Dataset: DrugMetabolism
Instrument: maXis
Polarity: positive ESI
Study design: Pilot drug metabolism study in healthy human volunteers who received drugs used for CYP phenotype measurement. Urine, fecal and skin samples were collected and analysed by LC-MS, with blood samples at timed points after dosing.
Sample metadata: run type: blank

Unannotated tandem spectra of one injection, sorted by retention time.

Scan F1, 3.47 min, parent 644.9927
{80.947, 31} {128.954, 54} {256.000, 100} {360.935, 59} {382.914, 43} {401.148, 59} {402.872, 50} {491.783, 63} {518.137, 56} {540.748, 65} {562.760, 37} {587.883, 67} {601.055, 43} {620.026, 63}

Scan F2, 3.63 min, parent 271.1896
{135.006, 10} {194.857, 6} {217.950, 13} {271.187, 100}

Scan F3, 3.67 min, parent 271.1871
{230.244, 10} {240.232, 11} {246.909, 19} {255.169, 10} {256.263, 32} {271.185, 100}

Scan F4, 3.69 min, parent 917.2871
{159.085, 7} {220.085, 8} {296.254, 100} {297.261, 23} {298.243, 7} {453.960, 6} {469.771, 6} {601.259, 5} {641.072, 7} {644.971, 7} {647.617, 5} {675.821, 6} {728.902, 6} {810.942, 6} {814.825, 6} {826.435, 6} {847.479, 11} {873.635, 7}

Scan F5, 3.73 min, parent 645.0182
{218.892, 29} {300.910, 58} {336.928, 25} {402.811, 31} {414.861, 40} {414.978, 30} {425.959, 22} {427.184, 23} {472.752, 41} {496.965, 19} {498.854, 27} {522.648, 34} {525.784, 26} {568.923, 21} {573.014, 27} {610.184, 19} {643.258, 19} {645.012, 100}

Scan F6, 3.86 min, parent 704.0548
{82.995, 8} {184.911, 9} {226.944, 9} {374.945, 9} {463.717, 7} {474.881, 7} {480.784, 7} {498.850, 10} {518.757, 7} {545.094, 7} {550.230, 6} {588.687, 7} {639.734, 7} {644.007, 100} {644.946, 6} {645.009, 33} {658.987, 9} {664.999, 7}

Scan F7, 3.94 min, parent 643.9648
{288.902, 42} {322.937, 43} {374.792, 38} {411.052, 100} {428.923, 34} {450.904, 42} {478.667, 43} {480.739, 42} {488.029, 68} {517.937, 70} {544.734, 64} {546.947, 47} {553.748, 42} {576.775, 53} {583.087, 42} {585.780, 47} {594.108, 51} {600.854, 53}

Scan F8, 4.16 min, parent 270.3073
{128.043, 69} {184.201, 73} {184.950, 45} {186.215, 51} {195.134, 55} {238.169, 100}

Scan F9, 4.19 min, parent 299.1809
{130.064, 10} {222.945, 6} {229.074, 10} {239.084, 4} {242.937, 17} {253.167, 4} {256.896, 4} {265.208, 6} {282.299, 11} {293.829, 5} {299.183, 100}

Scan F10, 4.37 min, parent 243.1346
{183.059, 6} {200.005, 8} {218.966, 8} {243.133, 100}

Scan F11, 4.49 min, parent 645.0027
{331.942, 57} {395.298, 97} {413.159, 91} {416.958, 66} {424.799, 57} {438.772, 74} {457.042, 69} {467.775, 86} {469.244, 60} {474.023, 83} {480.021, 66} {480.413, 63} {480.956, 100} {483.213, 74} {536.999, 63} {543.110, 91} {551.181, 63} {641.601, 51}

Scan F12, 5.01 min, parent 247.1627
{124.085, 100} {125.084, 4} {177.028, 5} {177.161, 8} {185.127, 5} {194.133, 11} {203.139, 7} {221.148, 21} {243.992, 9}
